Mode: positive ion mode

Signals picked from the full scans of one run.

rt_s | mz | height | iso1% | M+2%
965 | 496.484 | 2.1e1 | - | -
965 | 669.615 | 1.3e1 | - | -
965 | 393.306 | 1.2e1 | - | -
965 | 157.084 | 1.0e1 | - | -
965 | 443.345 | 7.1e0 | - | -
966 | 243.894 | 3.7e1 | - | -
966 | 512.536 | 2.9e1 | - | -
966 | 533.477 | 1.2e1 | - | -
966 | 495.474 | 1.0e1 | - | -
966 | 662.657 | 3.8e1 | - | -
966 | 510.513 | 3.4e1 | - | -
966 | 676.686 | 3.0e1 | - | -
966 | 715.221 | 2.8e1 | - | -
966 | 698.679 | 2.2e1 | - | -
966 | 665.674 | 1.8e1 | - | -
966 | 527.418 | 7.1e0 | - | -
967 | 567.569 | 2.8e1 | - | -
967 | 645.599 | 2.3e1 | - | -
967 | 617.588 | 2.0e1 | - | -
967 | 245.890 | 1.9e1 | - | -
967 | 581.601 | 3.5e1 | - | -
967 | 539.550 | 2.6e1 | - | -
967 | 601.560 | 2.4e1 | - | -
967 | 528.554 | 1.8e1 | - | -
967 | 558.515 | 1.7e1 | - | -
967 | 365.117 | 1.5e1 | - | -
967 | 669.630 | 9.1e0 | - | -
967 | 519.495 | 8.1e0 | - | -
968 | 565.547 | 3.3e1 | - | -
968 | 542.571 | 2.4e1 | - | -
968 | 136.026 | 1.6e1 | - | -
968 | 115.969 | 1.4e1 | - | -
968 | 149.029 | 1.4e1 | - | -
968 | 636.654 | 4.5e1 | - | -
968 | 616.593 | 3.9e1 | - | -
968 | 540.550 | 3.8e1 | - | -
968 | 644.619 | 3.4e1 | - | -
968 | 660.642 | 3.2e1 | - | -
968 | 678.706 | 3.0e1 | - | -
968 | 560.523 | 2.8e1 | - | -
968 | 506.490 | 1.9e1 | - | -
968 | 547.501 | 1.6e1 | - | -
968 | 707.735 | 1.1e1 | - | -
968 | 575.424 | 9.1e0 | - | -
968 | 101.970 | 8.1e0 | - | -
969 | 638.667 | 3.5e1 | - | -
969 | 591.575 | 3.0e1 | - | -
969 | 141.003 | 1.9e1 | - | -
969 | 663.652 | 1.9e1 | - | -
969 | 145.959 | 1.8e1 | - | -
969 | 563.542 | 3.5e1 | - | -
969 | 588.552 | 3.5e1 | - | -
969 | 553.557 | 3.1e1 | - | -
969 | 141.964 | 3.0e1 | - | -
969 | 647.643 | 2.9e1 | - | -
969 | 603.579 | 2.5e1 | - | -
969 | 186.987 | 1.7e1 | - | -
969 | 659.617 | 1.7e1 | - | -
969 | 165.998 | 9.1e0 | - | -
970 | 632.617 | 4.5e1 | - | -
970 | 579.571 | 3.0e1 | - | -
970 | 629.592 | 2.0e1 | - | -
970 | 523.513 | 2.0e1 | - | -
970 | 655.614 | 1.6e1 | - | -
970 | 703.711 | 1.6e1 | - | -
970 | 500.513 | 1.3e1 | - | -
970 | 675.550 | 7.8e0 | - | -
970 | 676.671 | 3.4e1 | - | -
970 | 508.490 | 2.8e1 | - | -
970 | 561.517 | 2.4e1 | - | -
970 | 641.590 | 2.1e1 | - | -
970 | 586.530 | 1.5e1 | - | -
970 | 518.482 | 1.5e1 | - | -
971 | 538.548 | 4.8e1 | - | -
971 | 602.564 | 3.7e1 | - | -
971 | 666.694 | 2.8e1 | - | -
971 | 586.561 | 2.8e1 | - | -
971 | 646.629 | 3.8e1 | - | -
971 | 688.681 | 3.2e1 | - | -
971 | 652.676 | 3.1e1 | - | -
971 | 546.506 | 3.0e1 | - | -
971 | 619.602 | 2.7e1 | - | -
971 | 714.688 | 1.8e1 | - | -
971 | 698.654 | 1.6e1 | - | -
971 | 507.464 | 1.2e1 | - | -
971 | 653.586 | 1.2e1 | - | -
971 | 114.018 | 9.1e0 | - | -
971 | 129.998 | 7.1e0 | - | -
972 | 595.608 | 4.4e1 | - | -
972 | 615.566 | 2.5e1 | - | -
972 | 223.995 | 2.4e1 | - | -
972 | 669.618 | 1.2e1 | - | -
972 | 733.744 | 1.1e1 | - | -
972 | 660.653 | 2.8e1 | - | -
972 | 510.491 | 2.4e1 | - | -
972 | 656.621 | 2.4e1 | - | -
972 | 243.119 | 5.1e0 | - | -
973 | 243.897 | 2.8e1 | - | -
973 | 273.172 | 2.5e1 | - | -
973 | 556.585 | 2.4e1 | - | -
